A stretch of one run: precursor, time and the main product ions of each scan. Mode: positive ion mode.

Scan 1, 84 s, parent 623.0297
125.990 <0.20>;
331.953 <0.27>;
393.972 <0.39>;
413.977 <0.22>;
455.989 <0.20>;
475.993 <0.31>;
477.990 <0.45>;
540.006 <0.68>;
558.015 <0.28>;
623.030 <1.00>

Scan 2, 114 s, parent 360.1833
72.079 <0.07>;
137.023 <1.00>;
138.025 <0.05>;
146.165 <0.05>;
194.081 <0.56>;
195.083 <0.04>;
360.185 <0.41>

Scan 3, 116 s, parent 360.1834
72.079 <0.04>;
86.095 <0.05>;
137.023 <1.00>;
138.027 <0.06>;
146.164 <0.06>;
194.081 <0.52>;
195.085 <0.05>;
282.182 <0.05>;
285.143 <0.06>;
360.184 <0.47>

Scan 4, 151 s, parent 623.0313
331.955 <0.27>;
393.971 <0.36>;
413.978 <0.27>;
415.972 <0.20>;
455.985 <0.22>;
475.991 <0.31>;
477.990 <0.42>;
540.008 <0.72>;
558.019 <0.27>;
623.031 <1.00>

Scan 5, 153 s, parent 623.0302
331.952 <0.26>;
351.959 <0.20>;
393.971 <0.41>;
415.974 <0.28>;
455.987 <0.24>;
475.994 <0.38>;
477.989 <0.51>;
540.006 <0.80>;
558.016 <0.34>;
623.032 <1.00>

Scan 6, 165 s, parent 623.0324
289.943 <0.15>;
331.955 <0.17>;
393.971 <0.37>;
413.977 <0.23>;
455.987 <0.20>;
475.993 <0.31>;
477.993 <0.27>;
540.007 <0.66>;
558.016 <0.28>;
623.031 <1.00>

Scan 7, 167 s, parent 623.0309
331.954 <0.27>;
393.971 <0.39>;
413.974 <0.27>;
415.973 <0.21>;
455.990 <0.27>;
475.992 <0.30>;
477.990 <0.41>;
540.007 <0.76>;
558.019 <0.32>;
623.030 <1.00>

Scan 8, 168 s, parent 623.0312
291.146 <0.19>;
331.956 <0.20>;
351.959 <0.21>;
393.971 <0.34>;
455.990 <0.27>;
475.994 <0.29>;
477.988 <0.48>;
540.005 <0.78>;
558.017 <0.23>;
623.031 <1.00>

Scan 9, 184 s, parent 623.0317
291.145 <0.20>;
331.951 <0.21>;
393.971 <0.38>;
415.973 <0.19>;
455.986 <0.22>;
475.996 <0.24>;
477.989 <0.54>;
540.005 <0.84>;
558.019 <0.32>;
623.031 <1.00>

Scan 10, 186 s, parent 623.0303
289.943 <0.25>;
331.953 <0.26>;
393.972 <0.38>;
413.977 <0.32>;
455.986 <0.25>;
475.992 <0.32>;
477.993 <0.38>;
540.006 <0.88>;
558.016 <0.28>;
623.031 <1.00>

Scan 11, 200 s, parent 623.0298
331.953 <0.28>;
393.969 <0.33>;
413.980 <0.26>;
415.972 <0.22>;
455.984 <0.25>;
475.993 <0.45>;
477.989 <0.31>;
540.007 <0.79>;
558.014 <0.29>;
623.032 <1.00>

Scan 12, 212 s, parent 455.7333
86.058 <0.05>;
232.117 <1.00>;
233.120 <0.16>;
448.240 <0.11>

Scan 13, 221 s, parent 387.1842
70.064 <0.28>;
82.064 <0.26>;
86.059 <0.27>;
86.095 <0.09>;
297.078 <0.11>;
309.077 <0.11>;
327.088 <0.14>;
378.179 <0.11>;
380.177 <0.29>;
387.185 <1.00>

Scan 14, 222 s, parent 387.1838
70.064 <0.44>;
82.064 <0.29>;
86.058 <0.40>;
169.134 <0.12>;
297.076 <0.19>;
327.086 <0.19>;
378.180 <0.22>;
380.175 <0.27>;
380.677 <0.12>;
387.185 <1.00>

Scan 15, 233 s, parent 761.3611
247.176 <0.05>;
441.191 <0.03>;
489.188 <0.04>;
515.313 <0.03>;
655.252 <0.02>;
669.354 <0.03>;
707.333 <0.02>;
725.340 <0.02>;
743.349 <0.03>;
761.360 <1.00>

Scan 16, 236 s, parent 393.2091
70.062 <0.03>;
216.090 <0.03>;
393.209 <1.00>

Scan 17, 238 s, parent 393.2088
86.096 <0.07>;
391.198 <0.07>;
393.209 <1.00>

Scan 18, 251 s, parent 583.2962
70.064 <0.06>;
86.095 <0.05>;
159.112 <0.15>;
187.108 <0.06>;
232.117 <1.00>;
233.122 <0.11>;
352.187 <0.05>;
498.772 <0.17>;
499.274 <0.09>;
583.294 <0.06>

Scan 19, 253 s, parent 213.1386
91.054 <0.19>;
135.091 <0.38>;
136.095 <0.05>;
211.144 <0.06>;
213.139 <1.00>

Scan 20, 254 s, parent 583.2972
147.077 <0.04>;
159.112 <0.12>;
172.097 <0.04>;
187.108 <0.06>;
214.109 <0.05>;
232.118 <1.00>;
233.122 <0.12>;
352.189 <0.05>;
498.772 <0.05>;
583.294 <0.06>

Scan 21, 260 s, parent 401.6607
70.063 <0.09>;
72.080 <0.07>;
82.064 <0.12>;
86.059 <0.06>;
86.096 <0.05>;
254.022 <0.05>;
301.119 <0.10>;
343.130 <0.12>;
392.656 <0.13>;
401.661 <1.00>

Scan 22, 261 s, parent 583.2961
104.070 <0.04>;
128.070 <0.04>;
159.112 <0.12>;
172.096 <0.05>;
187.107 <0.05>;
214.108 <0.05>;
232.118 <1.00>;
233.121 <0.11>;
352.187 <0.08>;
583.298 <0.05>

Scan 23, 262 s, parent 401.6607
70.063 <0.08>;
72.079 <0.08>;
82.064 <0.14>;
86.095 <0.06>;
98.060 <0.06>;
301.118 <0.08>;
343.129 <0.10>;
392.655 <0.15>;
393.154 <0.08>;
401.661 <1.00>

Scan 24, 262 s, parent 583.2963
104.070 <0.03>;
111.043 <0.03>;
128.070 <0.04>;
159.112 <0.14>;
172.096 <0.04>;
187.107 <0.06>;
232.118 <1.00>;
233.121 <0.11>;
352.186 <0.08>;
583.295 <0.05>

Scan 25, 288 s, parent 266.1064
134.045 <0.24>;
165.022 <0.09>;
167.024 <0.04>;
182.049 <1.00>;
183.050 <0.07>;
248.096 <0.10>;
266.107 <0.86>

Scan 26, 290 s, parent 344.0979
84.080 <0.28>;
86.096 <0.40>;
139.084 <0.79>;
344.097 <1.00>

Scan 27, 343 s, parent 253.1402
251.125 <0.24>;
253.140 <1.00>

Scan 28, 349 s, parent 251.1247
202.049 <0.03>;
251.124 <1.00>

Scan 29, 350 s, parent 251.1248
120.043 <0.02>;
202.049 <0.03>;
251.125 <1.00>

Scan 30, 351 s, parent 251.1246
120.043 <0.02>;
251.125 <1.00>

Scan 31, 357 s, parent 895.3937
120.080 <0.14>;
174.128 <0.11>;
196.108 <0.17>;
208.107 <0.09>;
224.104 <0.12>;
226.119 <0.19>;
254.113 <0.20>;
255.098 <0.11>;
449.215 <0.16>;
895.394 <1.00>

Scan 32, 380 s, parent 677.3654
86.094 <0.04>;
89.059 <0.10>;
133.085 <0.10>;
229.156 <0.07>;
674.857 <0.07>;
675.362 <0.07>;
677.362 <1.00>

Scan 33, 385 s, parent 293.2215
84.079 <0.03>;
120.080 <0.09>;
123.066 <0.04>;
150.115 <0.08>;
261.099 <0.05>;
275.113 <0.04>;
275.211 <0.07>;
291.145 <0.16>;
293.222 <1.00>

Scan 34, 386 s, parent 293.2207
84.079 <0.03>;
120.080 <0.10>;
123.065 <0.04>;
150.114 <0.08>;
177.139 <0.04>;
261.097 <0.04>;
275.211 <0.09>;
291.147 <0.15>;
293.222 <1.00>

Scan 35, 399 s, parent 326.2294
325.198 <0.11>;
326.230 <1.00>

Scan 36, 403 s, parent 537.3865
133.085 <0.05>;
234.146 <0.32>;
279.156 <0.10>;
326.230 <1.00>;
327.233 <0.21>;
349.209 <0.12>;
363.225 <0.10>

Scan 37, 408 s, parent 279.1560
149.024 <0.03>;
277.140 <0.28>;
279.156 <1.00>

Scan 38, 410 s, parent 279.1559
81.068 <0.04>;
149.023 <0.09>;
277.141 <0.22>;
279.156 <1.00>

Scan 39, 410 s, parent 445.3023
136.060 <0.04>;
194.116 <0.03>;
234.146 <1.00>;
235.132 <0.14>;
235.148 <0.14>

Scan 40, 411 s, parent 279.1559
149.022 <0.05>;
261.146 <0.04>;
277.142 <0.16>;
279.156 <1.00>

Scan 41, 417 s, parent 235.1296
151.032 <0.06>;
233.108 <0.03>;
235.130 <1.00>

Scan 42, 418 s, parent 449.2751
136.060 <0.10>;
137.045 <1.00>;
138.049 <0.07>;
144.044 <0.05>;
235.131 <0.27>;
236.133 <0.07>;
449.275 <0.27>

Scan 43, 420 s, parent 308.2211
122.060 <0.06>;
123.066 <0.04>;
136.075 <0.05>;
179.130 <0.12>;
192.138 <0.03>;
262.217 <0.11>;
263.220 <0.03>;
290.211 <0.46>;
291.215 <0.09>;
308.222 <1.00>

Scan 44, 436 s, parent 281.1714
279.156 <0.36>;
281.172 <1.00>

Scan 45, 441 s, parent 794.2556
184.053 <0.80>;
212.048 <0.14>;
241.076 <1.00>;
242.077 <0.14>;
269.071 <0.14>;
271.107 <0.98>;
272.111 <0.17>;
299.103 <0.16>;
567.164 <0.36>;
794.255 <0.48>

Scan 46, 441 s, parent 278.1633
81.068 <0.65>;
95.084 <1.00>;
149.022 <0.69>

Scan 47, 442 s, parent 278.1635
95.085 <1.00>;
149.023 <1.00>

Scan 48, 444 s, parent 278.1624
95.085 <0.99>;
109.100 <0.97>;
149.022 <1.00>

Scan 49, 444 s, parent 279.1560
81.069 <0.01>;
95.084 <0.01>;
149.023 <0.01>;
279.156 <1.00>

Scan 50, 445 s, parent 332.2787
81.068 <0.08>;
83.084 <0.04>;
88.074 <0.12>;
95.086 <0.07>;
102.090 <0.05>;
106.085 <0.10>;
109.100 <0.07>;
279.232 <0.11>;
314.268 <0.11>;
332.280 <1.00>

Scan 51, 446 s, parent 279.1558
81.069 <0.01>;
95.085 <0.01>;
109.100 <0.01>;
149.023 <0.01>;
277.178 <0.01>;
279.157 <1.00>

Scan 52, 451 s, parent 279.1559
81.069 <0.02>;
95.084 <0.01>;
109.100 <0.01>;
149.023 <0.01>;
277.178 <0.02>;
279.157 <1.00>

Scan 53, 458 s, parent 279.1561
81.068 <0.03>;
95.084 <0.04>;
149.024 <0.06>;
279.156 <1.00>

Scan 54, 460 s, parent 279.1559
93.068 <0.03>;
95.085 <0.05>;
149.023 <0.06>;
279.157 <1.00>

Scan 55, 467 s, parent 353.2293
351.213 <0.17>;
353.229 <1.00>

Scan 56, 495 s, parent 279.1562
149.024 <0.06>;
183.091 <0.06>;
199.088 <0.05>;
277.137 <0.20>;
279.156 <1.00>

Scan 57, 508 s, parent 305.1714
305.172 <1.00>

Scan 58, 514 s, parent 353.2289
335.219 <0.05>;
351.214 <0.19>;
353.230 <1.00>

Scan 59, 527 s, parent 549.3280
95.059 <0.30>;
112.086 <1.00>;
138.066 <0.05>;
181.108 <0.07>;
549.326 <0.59>

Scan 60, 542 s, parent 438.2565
323.193 <0.07>;
349.210 <0.05>;
367.220 <0.19>;
368.224 <0.04>;
438.257 <1.00>

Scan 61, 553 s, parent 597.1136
76.074 <1.00>;
168.011 <0.48>;
308.016 <0.45>;
326.026 <0.41>;
348.048 <0.27>;
366.058 <0.26>;
559.581 <0.36>;
560.082 <0.21>;
588.108 <0.35>;
597.114 <0.50>

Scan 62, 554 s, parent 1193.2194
1086.129 <0.05>;
1087.129 <0.04>;
1118.151 <0.04>;
1143.182 <0.05>;
1161.194 <0.12>;
1162.197 <0.07>;
1163.197 <0.05>;
1175.211 <0.05>;
1176.214 <0.03>;
1193.220 <1.00>

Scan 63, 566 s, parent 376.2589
208.144 <0.06>;
209.127 <0.15>;
218.128 <0.08>;
275.177 <0.09>;
292.203 <0.23>;
293.188 <0.08>;
302.187 <0.15>;
357.278 <0.05>;
376.259 <1.00>

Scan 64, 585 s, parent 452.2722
98.020 <0.04>;
169.058 <0.03>;
337.211 <0.07>;
363.225 <0.09>;
381.236 <0.24>;
382.238 <0.04>;
408.250 <0.03>;
452.273 <1.00>

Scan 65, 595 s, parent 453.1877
452.273 <0.24>;
453.188 <1.00>;
453.275 <0.05>

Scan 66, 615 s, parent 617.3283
617.328 <1.00>

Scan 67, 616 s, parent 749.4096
333.204 <0.06>;
335.219 <0.69>;
336.222 <0.15>;
337.235 <0.04>;
437.193 <0.40>;
438.196 <0.10>;
749.406 <1.00>

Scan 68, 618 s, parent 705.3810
261.138 <0.03>;
291.146 <0.06>;
437.193 <0.05>;
705.381 <1.00>

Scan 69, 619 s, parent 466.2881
351.223 <0.05>;
395.250 <0.19>;
464.271 <0.12>;
466.288 <1.00>

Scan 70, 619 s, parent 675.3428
119.085 <0.17>;
135.080 <0.05>;
183.091 <0.02>;
261.138 <1.00>;
262.142 <0.19>;
281.138 <0.02>;
415.211 <0.07>

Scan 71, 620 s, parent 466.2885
351.226 <0.07>;
377.240 <0.05>;
395.252 <0.19>;
396.257 <0.04>;
466.289 <1.00>

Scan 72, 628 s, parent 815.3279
195.063 <0.05>;
281.099 <0.21>;
367.136 <0.24>;
385.146 <0.09>;
453.172 <0.17>;
466.290 <0.05>;
471.185 <0.10>;
539.214 <0.10>;
557.221 <0.05>;
815.331 <1.00>

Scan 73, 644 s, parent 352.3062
142.096 <0.07>;
198.159 <0.23>;
240.182 <0.05>;
250.202 <0.09>;
296.246 <0.11>;
352.307 <1.00>

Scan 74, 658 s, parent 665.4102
86.095 <0.03>;
128.106 <0.06>;
139.050 <0.05>;
145.133 <1.00>;
146.136 <0.07>;
214.154 <0.47>;
215.156 <0.05>;
663.427 <0.04>;
665.409 <0.17>

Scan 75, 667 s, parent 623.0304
331.952 <0.22>;
393.972 <0.47>;
413.979 <0.24>;
455.987 <0.18>;
475.994 <0.34>;
477.989 <0.45>;
540.006 <0.88>;
558.016 <0.33>;
623.030 <1.00>

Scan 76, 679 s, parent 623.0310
331.953 <0.23>;
393.970 <0.24>;
413.976 <0.18>;
415.973 <0.25>;
455.986 <0.25>;
475.995 <0.22>;
477.990 <0.37>;
540.005 <0.62>;
558.016 <0.31>;
623.032 <1.00>

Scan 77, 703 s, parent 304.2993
91.053 <1.00>;
92.056 <0.03>;
212.237 <0.22>;
213.238 <0.03>;
304.301 <0.76>

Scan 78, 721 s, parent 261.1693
118.997 <0.20>;
121.013 <0.67>;
135.028 <1.00>;
137.008 <0.37>;
149.044 <0.49>;
151.024 <0.62>;
163.060 <0.25>;
169.035 <0.19>;
233.139 <0.22>;
261.171 <0.48>

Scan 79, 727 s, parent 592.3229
89.058 <0.05>;
105.069 <0.25>;
592.320 <1.00>

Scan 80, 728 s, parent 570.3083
105.069 <0.31>;
106.072 <0.06>;
133.085 <0.06>;
570.308 <1.00>

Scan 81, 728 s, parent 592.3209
105.069 <0.16>;
592.320 <1.00>

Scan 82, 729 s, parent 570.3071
89.059 <0.06>;
105.069 <0.23>;
570.308 <1.00>

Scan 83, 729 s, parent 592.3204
105.069 <0.17>;
121.064 <0.03>;
592.321 <1.00>

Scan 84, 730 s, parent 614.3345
105.068 <0.11>;
614.333 <1.00>

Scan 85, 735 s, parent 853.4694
419.182 <0.17>;
420.187 <0.04>;
455.161 <0.03>;
853.469 <1.00>

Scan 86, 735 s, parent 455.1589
119.085 <0.06>;
135.080 <0.05>;
455.158 <1.00>

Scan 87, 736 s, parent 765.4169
455.157 <0.02>;
765.417 <1.00>

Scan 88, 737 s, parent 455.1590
105.069 <0.04>;
107.084 <0.03>;
119.085 <0.08>;
135.080 <0.05>;
455.159 <1.00>

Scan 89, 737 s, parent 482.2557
89.059 <0.04>;
105.069 <0.34>;
106.073 <0.05>;
482.255 <1.00>

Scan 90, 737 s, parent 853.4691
419.183 <0.12>;
420.186 <0.03>;
455.160 <0.02>;
853.470 <1.00>

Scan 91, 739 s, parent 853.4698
419.185 <0.09>;
420.188 <0.02>;
455.159 <0.03>;
853.470 <1.00>

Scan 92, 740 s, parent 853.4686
419.184 <0.03>;
853.469 <1.00>

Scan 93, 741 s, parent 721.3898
291.147 <0.02>;
721.392 <1.00>

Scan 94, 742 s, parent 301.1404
95.085 <0.05>;
107.084 <0.05>;
301.141 <1.00>

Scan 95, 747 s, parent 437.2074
195.012 <0.25>;
204.981 <0.16>;
217.054 <0.12>;
261.043 <0.26>;
279.054 <0.23>;
279.108 <0.13>;
297.066 <0.22>;
298.133 <0.22>;
307.138 <0.52>;
437.208 <1.00>

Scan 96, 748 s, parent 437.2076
186.007 <0.12>;
195.012 <0.24>;
204.981 <0.14>;
261.043 <0.27>;
279.054 <0.25>;
279.107 <0.18>;
297.066 <0.30>;
298.132 <0.30>;
307.137 <0.59>;
437.208 <1.00>

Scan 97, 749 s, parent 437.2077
195.012 <0.24>;
204.980 <0.32>;
222.991 <0.21>;
261.043 <0.49>;
279.054 <0.35>;
279.107 <0.22>;
297.065 <0.37>;
298.133 <0.30>;
307.138 <0.62>;
437.208 <1.00>

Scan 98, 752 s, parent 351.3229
141.112 <0.05>;
183.135 <0.15>;
239.198 <0.51>;
240.202 <0.06>;
295.261 <0.47>;
296.262 <0.10>;
351.324 <1.00>

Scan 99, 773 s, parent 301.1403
117.069 <0.06>;
131.085 <0.07>;
133.100 <0.17>;
159.117 <0.08>;
173.131 <0.07>;
301.142 <1.00>

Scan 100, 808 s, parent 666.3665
105.069 <0.09>;
663.466 <0.05>;
664.467 <0.18>;
666.364 <1.00>

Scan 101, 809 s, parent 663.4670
105.069 <0.05>;
663.464 <1.00>

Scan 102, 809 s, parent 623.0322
105.069 <0.71>;
540.006 <0.33>;
623.030 <1.00>

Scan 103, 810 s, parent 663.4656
105.069 <0.04>;
663.465 <1.00>

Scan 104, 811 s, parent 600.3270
89.059 <0.04>;
105.069 <0.23>;
600.325 <1.00>

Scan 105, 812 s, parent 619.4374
105.070 <0.07>;
619.438 <1.00>

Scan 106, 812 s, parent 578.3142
105.069 <0.25>;
301.141 <0.24>;
576.415 <0.14>;
578.312 <1.00>

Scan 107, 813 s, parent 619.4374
105.069 <0.09>;
301.140 <0.05>;
393.971 <0.03>;
540.007 <0.05>;
619.438 <1.00>

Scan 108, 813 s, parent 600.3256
89.058 <0.03>;
105.069 <0.15>;
321.240 <0.03>;
600.326 <1.00>

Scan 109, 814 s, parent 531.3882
105.069 <0.02>;
291.146 <0.07>;
303.145 <0.07>;
345.301 <0.05>;
483.333 <0.03>;
497.348 <0.03>;
513.379 <1.00>;
514.383 <0.30>;
515.384 <0.05>;
531.386 <0.17>

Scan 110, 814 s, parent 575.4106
105.068 <0.08>;
575.413 <1.00>

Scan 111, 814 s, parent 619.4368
105.069 <0.05>;
301.141 <0.09>;
540.004 <0.04>;
619.438 <1.00>

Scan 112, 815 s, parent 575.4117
105.069 <0.08>;
301.140 <0.02>;
575.412 <1.00>

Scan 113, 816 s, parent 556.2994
89.059 <0.06>;
105.069 <0.37>;
133.085 <0.05>;
556.299 <1.00>

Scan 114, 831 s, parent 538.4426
83.084 <0.05>;
351.322 <0.36>;
352.326 <0.08>;
377.339 <0.48>;
378.344 <0.12>;
417.370 <0.32>;
418.372 <0.11>;
491.441 <0.20>;
538.443 <1.00>

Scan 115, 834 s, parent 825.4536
199.094 <0.02>;
825.452 <1.00>

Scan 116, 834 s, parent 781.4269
243.120 <0.04>;
781.425 <1.00>

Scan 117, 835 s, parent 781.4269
155.066 <0.03>;
243.119 <0.03>;
781.427 <1.00>

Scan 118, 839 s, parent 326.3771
186.221 <0.40>;
187.224 <0.05>;
326.378 <1.00>

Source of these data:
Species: Burkholderia cenocepacia
Mass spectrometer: impact II
Strain: J2315
Medium: synthetic CF sputum medium (SCFM2)
Method: positive mode, impact II
Data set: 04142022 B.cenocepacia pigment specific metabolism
